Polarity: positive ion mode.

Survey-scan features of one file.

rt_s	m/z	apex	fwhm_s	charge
44	225.979	2.4e2	4	1
44	224.986	2.0e2	2	-
44	183.960	1.6e2	4	-
44	112.973	1.4e2	3	-
44	231.920	1.2e2	5	-
44	201.969	1.2e2	4	-
44	415.857	1.2e2	3	-
44	444.804	1.0e2	4	-
44	270.935	1.0e2	4	-
46	236.897	2.4e2	2	-
47	274.863	3.0e2	3	-
47	526.720	3.0e2	2	-
47	442.767	2.4e2	3	-
47	358.816	8.0e1	3	-
47	802.506	1.6e2	2	-
47	968.407	1.1e2	2	-
47	1042.365	9.4e1	2	-
48	290.832	2.9e3	3	1
48	206.875	1.6e3	3	-
48	122.925	1.0e3	4	-
48	542.691	7.8e2	3	-
48	458.740	6.4e2	3	-
48	208.879	5.1e2	3	-
48	544.690	4.4e2	2	-
48	124.926	2.3e2	3	-
48	374.787	1.6e2	2	-
48	460.735	2.5e2	5	-
48	708.531	1.1e2	2	-
49	208.966	1.1e3	2	-
49	112.900	6.1e2	2	-
49	204.865	2.6e2	3	-
50	222.024	1.6e2	3	-
50	104.105	6.1e2	3	-
50	185.029	4.6e2	4	-
50	171.015	2.4e2	2	-
50	105.115	9.8e1	3	-
50	340.785	9.2e1	2	-
51	174.894	1.2e2	4	-
51	133.062	8.8e1	3	-
51	130.048	5.3e2	4	-
